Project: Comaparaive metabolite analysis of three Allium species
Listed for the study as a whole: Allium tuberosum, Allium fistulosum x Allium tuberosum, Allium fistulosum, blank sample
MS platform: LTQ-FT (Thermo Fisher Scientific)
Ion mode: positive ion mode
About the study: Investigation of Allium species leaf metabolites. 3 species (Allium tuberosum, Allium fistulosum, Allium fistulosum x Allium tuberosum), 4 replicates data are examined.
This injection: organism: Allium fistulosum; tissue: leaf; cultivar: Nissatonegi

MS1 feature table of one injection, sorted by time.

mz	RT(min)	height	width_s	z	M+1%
311.002	0.10	8.3e4	21	-	-
265.954	0.10	7.0e4	20	1	9
267.951	0.20	4.9e4	14	-	-
380.034	0.34	2.8e4	6	-	-
269.948	0.34	1.2e4	16	-	-
267.952	0.39	4.1e4	10	-	-
810.798	0.41	1.1e4	18	-	-
311.998	0.48	1.7e4	17	-	-
380.033	0.55	3.0e4	13	-	-
810.808	0.60	1.3e4	28	-	-
308.004	0.62	5.2e4	31	-	-
821.410	0.62	1.7e4	23	2	79
1254.540	0.62	1.1e4	14	-	-
311.991	0.67	1.7e4	16	-	-
540.605	0.72	1.2e4	54	3	58
313.992	0.74	2.6e4	7	-	-
820.154	0.74	1.5e4	17	-	-
541.283	0.74	1.5e4	16	-	-
1104.711	0.74	1.1e4	13	-	-
236.184	0.77	4.2e4	7	-	-
811.343	0.88	1.5e4	27	-	-
810.307	0.91	1.3e4	31	-	-
376.040	0.93	7.7e4	13	-	-
236.184	0.93	4.5e4	20	-	-
609.231	0.96	1.2e4	10	-	-
415.449	1.07	1.8e4	31	-	-
830.895	1.07	1.6e4	27	-	-
821.912	1.07	1.4e4	18	-	-
579.271	1.07	1.1e4	26	-	-
1104.711	1.07	1.1e4	33	-	-
309.005	1.10	6.0e4	10	-	-
269.948	1.10	1.2e4	58	-	-
313.992	1.12	2.3e4	35	-	-
541.283	1.12	1.3e4	8	-	-
810.321	1.12	1.2e4	11	2	99
265.954	1.14	6.9e4	7	-	-
811.376	1.14	6.3e4	21	-	-
609.313	1.14	3.7e4	32	1	44
1080.222	1.14	2.4e4	8	-	-
1185.654	1.14	2.2e4	58	-	-
821.902	1.14	2.2e4	38	2	90
534.938	1.14	2.1e4	17	-	-
810.973	1.14	2.1e4	11	-	-
811.877	1.14	2.0e4	7	-	-
415.198	1.14	1.8e4	61	-	-
626.346	1.14	1.6e4	13	-	-
1495.661	1.14	1.6e4	16	-	-
548.271	1.14	1.5e4	34	-	-
1116.559	1.14	1.5e4	8	-	-
609.220	1.14	1.3e4	38	-	-
1140.622	1.14	1.3e4	23	-	-
810.484	1.14	1.2e4	13	3	98
810.295	1.14	1.0e4	67	-	-
310.002	1.19	4.9e4	10	-	-
312.999	1.24	2.3e4	21	-	-
310.004	1.24	1.6e4	16	-	-
553.254	1.26	1.4e4	81	-	-
1101.733	1.33	1.6e4	31	-	-
304.636	1.38	3.2e4	9	-	-
820.156	1.43	1.3e4	16	-	-
819.916	1.43	1.1e4	36	-	-
553.597	1.47	6.4e4	107	-	-
553.932	1.47	2.4e4	20	-	-
609.220	1.47	1.3e4	16	-	-
812.921	1.47	1.3e4	17	-	-
1361.210	1.47	1.1e4	41	-	-
265.954	1.50	8.0e4	7	-	-
380.033	1.50	3.5e4	52	-	-
1101.667	1.50	3.0e4	92	-	-
810.984	1.50	1.7e4	13	-	-
821.408	1.50	1.6e4	51	-	-
540.605	1.50	1.4e4	7	-	-
810.305	1.50	1.2e4	41	2	113
811.889	1.50	1.2e4	44	-	-
1140.621	1.50	1.0e4	16	-	-
1080.223	1.52	1.7e4	95	-	-
415.449	1.54	1.7e4	13	-	-
309.004	1.57	7.2e4	14	-	-
236.184	1.57	4.9e4	10	-	-
1217.604	1.57	1.2e4	7	1	74
313.992	1.64	2.6e4	30	-	-
1119.732	1.64	1.3e4	24	-	-
311.001	1.66	6.6e4	17	1	12
310.001	1.66	4.5e4	7	-	-
236.185	1.76	4.2e4	10	-	-
1139.619	1.81	1.2e4	71	-	-
311.001	1.88	7.3e4	21	1	9
265.955	1.88	6.2e4	14	-	-
608.268	1.95	1.0e4	30	-	-
309.004	1.97	7.4e4	27	-	-
380.033	1.97	3.7e4	30	-	-
548.272	1.97	1.4e4	24	-	-
1254.543	2.02	1.1e4	11	-	-
609.230	2.04	1.4e4	34	-	-
265.954	2.09	7.6e4	27	-	-
236.184	2.09	4.9e4	18	-	-
313.992	2.09	2.4e4	17	-	-
610.245	2.09	1.1e4	24	-	-
820.155	2.09	1.1e4	23	-	-
821.398	2.11	1.6e4	13	-	-
986.312	2.11	1.2e4	37	-	-
309.990	2.14	2.4e4	14	-	-
609.312	2.14	2.2e4	16	-	-
818.985	2.14	1.8e4	51	-	-
379.039	2.14	1.6e4	110	-	-
820.404	2.14	1.1e4	13	-	-
310.002	2.16	4.4e4	6	-	-
415.198	2.16	1.2e4	28	-	-
310.006	2.16	1.0e4	20	-	-
309.994	2.21	3.9e4	11	-	-
571.330	2.23	1.1e4	20	-	-
236.184	2.28	4.3e4	6	-	-
376.039	2.33	8.4e4	24	1	11
309.004	2.35	6.0e4	10	-	-
553.931	2.38	1.8e4	16	-	-
415.449	2.38	1.6e4	47	-	-
820.155	2.40	1.1e4	7	2	85
829.876	2.42	1.4e4	118	-	-
609.220	2.42	1.0e4	48	-	-
309.004	2.45	5.9e4	19	-	-
380.033	2.45	3.2e4	13	-	-
313.992	2.45	2.5e4	27	-	-
547.937	2.47	1.4e4	40	-	-
236.184	2.49	4.5e4	10	-	-
1141.663	2.49	1.5e4	88	-	-
984.316	2.59	1.6e4	113	1	54
553.930	2.66	1.6e4	21	-	-
1081.560	2.68	1.1e4	14	-	-
415.449	2.71	1.6e4	26	-	-
311.002	2.76	6.1e4	9	-	-
380.033	2.78	3.7e4	16	-	-
309.993	2.78	3.1e4	14	-	-
311.991	2.78	1.9e4	36	-	-
821.409	2.78	1.8e4	77	-	-
553.254	2.78	1.4e4	47	-	-
311.001	2.80	7.4e4	14	-	-
267.952	2.80	4.2e4	14	1	21
1104.711	2.80	1.2e4	98	-	-
1495.650	2.83	1.2e4	10	-	-
553.597	2.85	5.4e4	28	-	-
571.329	2.85	1.7e4	17	-	-
541.282	2.85	1.5e4	28	-	-
821.398	2.85	1.4e4	28	-	-
810.320	2.85	1.4e4	16	-	-
1101.734	2.85	1.3e4	20	-	-
810.484	2.85	1.3e4	7	-	-
309.986	2.85	1.2e4	7	-	-
554.264	2.85	1.1e4	10	-	-
570.819	2.85	1.1e4	13	-	-
810.281	2.85	1.1e4	33	-	-
609.229	2.85	1.1e4	71	-	-
1116.561	2.87	1.1e4	24	-	-
820.156	2.90	1.2e4	7	-	-
1217.602	2.92	1.1e4	34	1	62
311.002	2.97	6.0e4	6	1	11
821.911	3.06	1.1e4	10	-	-
307.997	3.09	3.2e4	16	-	-
309.993	3.09	2.5e4	13	-	-
548.271	3.09	1.9e4	21	-	-
541.283	3.09	1.3e4	6	-	-
1186.658	3.09	1.1e4	23	-	-
313.992	3.11	2.5e4	34	-	-
1102.670	3.11	2.4e4	168	-	-
1254.540	3.16	1.0e4	45	-	-
376.039	3.20	8.2e4	18	-	-
1115.523	3.25	1.2e4	46	-	-
820.156	3.32	1.1e4	11	-	-
267.951	3.35	8.4e4	44	-	-
553.597	3.35	8.4e4	51	-	-
540.614	3.35	6.8e4	6	3	105
570.326	3.35	6.6e4	44	2	82
811.377	3.35	6.3e4	38	-	-
609.241	3.35	6.1e4	83	-	-
1080.559	3.35	5.5e4	6	1	14
309.993	3.35	4.4e4	11	-	-
380.033	3.35	3.8e4	24	-	-
609.313	3.35	3.3e4	34	-	-
834.411	3.35	3.2e4	14	2	72
1101.667	3.35	3.0e4	132	-	-
553.931	3.35	2.6e4	27	-	-
547.937	3.35	2.6e4	14	3	114
821.901	3.35	2.5e4	23	2	74
415.198	3.35	2.2e4	33	-	-
553.254	3.35	2.1e4	18	3	57
540.606	3.35	2.1e4	6	-	-
415.701	3.35	2.1e4	6	-	-
810.294	3.35	2.0e4	10	-	-
810.475	3.35	2.0e4	56	-	-
811.877	3.35	1.9e4	24	-	-
626.347	3.35	1.7e4	10	-	-
812.924	3.35	1.7e4	6	-	-
830.896	3.35	1.6e4	53	-	-
609.220	3.35	1.6e4	21	-	-
810.306	3.35	1.6e4	27	2	87
609.211	3.35	1.4e4	10	-	-
810.783	3.35	1.3e4	18	-	-
609.193	3.35	1.2e4	9	-	-
609.202	3.35	1.2e4	9	-	-
1186.659	3.35	1.1e4	21	-	-
986.313	3.40	1.2e4	46	-	-
